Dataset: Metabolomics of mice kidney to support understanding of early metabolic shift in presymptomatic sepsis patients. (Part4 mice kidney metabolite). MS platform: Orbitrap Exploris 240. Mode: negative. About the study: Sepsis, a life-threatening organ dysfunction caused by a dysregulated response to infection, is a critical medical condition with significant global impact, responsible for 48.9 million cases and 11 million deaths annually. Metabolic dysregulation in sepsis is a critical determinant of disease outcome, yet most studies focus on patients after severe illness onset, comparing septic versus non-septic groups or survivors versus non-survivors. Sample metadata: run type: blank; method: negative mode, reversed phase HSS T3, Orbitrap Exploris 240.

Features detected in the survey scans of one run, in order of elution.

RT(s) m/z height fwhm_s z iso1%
672 518.832 3.2e4 7 - -
672 227.901 3.0e4 26 - -
672 306.908 2.7e4 5 - -
672 482.811 2.5e4 4 - -
672 495.791 2.2e4 7 - -
673 180.879 5.2e4 45 - -
673 126.874 5.0e4 139 - -
673 292.883 3.8e4 50 - -
673 583.810 3.5e4 11 - -
673 266.896 2.7e4 6 - -
674 544.818 3.9e4 10 - -
674 75.009 3.4e4 12 - -
674 210.916 3.4e4 24 - -
674 202.929 3.3e4 7 - -
674 216.870 3.1e4 16 - -
674 367.877 3.0e4 13 - -
675 524.775 4.1e4 20 - -
675 451.808 3.7e4 32 - -
675 594.838 3.2e4 14 - -
675 121.913 2.9e4 9 - -
675 411.880 4.4e4 179 - -
675 468.817 3.8e4 14 - -
675 188.888 3.1e4 11 - -
675 305.860 2.6e4 5 - -
676 198.864 6.8e4 7 - -
676 288.936 5.2e4 137 - -
676 237.824 4.2e4 39 - -
676 215.846 3.5e4 5 - -
676 83.952 2.8e4 14 - -
676 146.927 2.7e4 24 - -
677 500.784 5.0e4 33 - -
677 89.941 4.2e4 38 - -
677 219.845 3.6e4 35 - -
677 611.718 3.3e4 22 - -
677 307.893 3.1e4 13 - -
677 190.923 3.0e4 14 - -
677 455.786 3.0e4 16 - -
677 334.907 2.7e4 4 - -
677 117.913 3.9e4 18 - -
677 310.842 3.5e4 10 - -
677 402.163 3.2e4 20 - -
678 398.141 4.0e4 29 - -
678 349.867 4.0e4 12 - -
678 604.792 3.3e4 39 - -
678 321.872 3.2e4 7 - -
678 276.896 3.2e4 5 - -
678 185.911 3.0e4 3 - -
678 478.777 2.8e4 9 - -
678 605.757 2.8e4 5 - -
678 498.850 2.7e4 10 - -
678 236.920 2.6e4 11 - -
679 191.932 3.6e4 11 - -
679 100.938 3.4e4 5 - -
679 271.893 3.1e4 5 - -
679 232.840 3.0e4 7 - -
679 136.984 3.8e4 41 - -
679 747.691 3.2e4 9 - -
679 215.922 3.2e4 10 - -
679 280.869 3.0e4 5 - -
679 591.762 2.8e4 3 - -
679 556.719 2.7e4 5 - -
679 174.961 2.3e4 7 - -
680 557.871 3.9e4 15 - -
680 141.936 3.2e4 8 - -
680 396.877 2.8e4 10 - -
680 312.851 2.8e4 6 - -
681 418.846 4.0e4 59 - -
681 195.855 3.5e4 22 - -
681 657.717 3.4e4 26 - -
681 146.884 3.2e4 17 - -
681 622.707 3.0e4 5 - -
681 220.896 2.9e4 4 - -
681 189.858 2.1e4 5 - -
681 195.811 5.0e4 51 - -
681 383.190 3.0e4 7 - -
681 287.836 2.9e4 9 - -
681 349.903 2.6e4 9 - -
682 124.891 5.2e4 34 - -
682 305.870 4.7e4 139 - -
682 654.720 4.1e4 31 - -
682 310.842 3.6e4 10 - -
682 524.775 3.6e4 6 - -
682 594.838 3.2e4 16 - -
683 437.814 3.3e4 7 - -
683 244.884 3.3e4 18 - -
683 185.911 3.2e4 5 - -
683 175.925 2.9e4 14 - -
683 518.832 2.4e4 5 - -
683 223.901 8.6e4 5 - -
683 488.779 3.3e4 6 - -
683 445.832 2.6e4 15 - -
683 173.963 2.5e4 3 - -
684 550.799 4.4e4 47 - -
684 186.934 3.2e4 27 - -
684 142.925 2.6e4 14 - -
685 304.909 5.8e4 34 - -
685 462.805 4.9e4 190 - -
685 201.957 4.4e4 22 - -
685 610.810 3.9e4 22 - -
685 292.869 3.2e4 20 - -
685 157.968 3.2e4 9 - -
685 136.906 2.7e4 30 - -
685 160.893 3.2e4 12 - -
685 790.696 2.8e4 13 - -
685 672.781 2.7e4 13 - -
685 206.855 2.5e4 7 - -
685 227.887 2.5e4 7 - -
686 153.869 4.3e4 193 - -
686 591.762 2.6e4 4 - -
686 173.921 2.6e4 5 - -
687 202.867 3.9e4 23 - -
687 144.910 3.8e4 16 - -
687 195.855 2.5e4 5 - -
687 573.789 3.8e4 33 - -
687 187.889 3.2e4 4 - -
687 200.852 2.8e4 9 - -
688 98.907 3.4e4 9 - -
688 215.846 3.0e4 7 - -
688 203.074 2.9e4 15 - -
688 367.877 2.7e4 9 - -
689 688.752 3.5e4 18 - -
689 530.806 3.2e4 6 - -
689 330.899 3.2e4 9 - -
689 579.814 2.4e4 6 - -
689 126.905 2.2e4 6 - -
689 660.709 4.0e4 50 - -
689 147.935 3.2e4 26 - -
689 113.926 2.1e4 5 - -
690 102.938 4.0e4 108 - -
690 292.883 3.4e4 7 - -
690 231.871 3.1e4 7 - -
690 618.791 2.5e4 6 - -
690 523.813 2.4e4 6 - -
691 146.966 5.2e4 111 - -
691 212.921 4.3e4 7 - -
691 654.806 3.6e4 14 - -
691 256.867 3.6e4 9 - -
691 334.907 3.4e4 5 - -
691 544.819 3.3e4 8 - -
691 344.864 3.2e4 10 - -
691 321.872 2.9e4 11 - -
691 657.749 2.8e4 26 - -
691 271.874 5.3e4 46 - -
691 778.711 3.8e4 9 - -
691 301.815 3.6e4 13 - -
691 624.804 3.1e4 10 - -
691 673.705 2.9e4 15 - -
691 134.047 2.7e4 8 - -
692 654.720 3.7e4 5 - -
692 591.763 3.6e4 7 - -
692 679.705 3.2e4 9 - -
693 622.761 3.9e4 24 - -
693 144.909 3.2e4 9 - -
693 306.909 3.1e4 10 - -
693 622.706 2.9e4 5 - -
693 396.877 2.8e4 18 - -
693 122.905 2.5e4 5 - -
693 398.887 3.7e4 16 - -
693 497.813 3.3e4 7 - -
693 160.893 3.2e4 9 - -
693 583.810 3.2e4 9 - -
693 248.922 2.8e4 15 - -
693 195.874 2.8e4 7 - -
694 489.827 3.3e4 32 - -
694 519.778 3.2e4 13 - -
694 463.891 3.2e4 7 - -
694 588.898 3.1e4 5 - -
694 146.927 2.6e4 7 - -
695 342.854 5.4e4 173 - -
695 212.920 4.6e4 5 - -
695 251.915 3.2e4 22 - -
695 232.840 3.0e4 11 - -
695 271.228 5.2e4 6 - -
695 369.877 4.6e4 30 - -
695 650.868 2.9e4 3 - -
695 402.164 2.8e4 5 - -
696 325.833 3.1e4 16 - -
697 313.837 9.0e4 3 - -
697 462.878 5.8e4 17 - -
697 280.898 5.5e4 20 - -
697 100.929 5.4e4 10 - -
697 171.932 4.7e4 69 - -
697 102.957 3.9e4 10 - -
697 311.843 3.9e4 5 - -
697 310.842 3.7e4 5 - -
697 885.550 3.3e4 9 - -
697 245.856 2.7e4 5 - -
697 290.890 4.4e4 19 - -
697 218.817 3.9e4 26 - -
697 262.858 3.7e4 14 - -
697 583.810 3.7e4 6 - -
697 383.190 3.2e4 11 - -
697 215.846 2.5e4 8 - -
698 672.780 3.7e4 9 - -
698 182.902 3.2e4 22 - -
698 84.939 3.2e4 5 - -
698 190.923 2.9e4 16 - -
698 174.961 2.3e4 5 - -
699 322.889 3.9e4 38 - -
699 384.874 3.9e4 15 - -
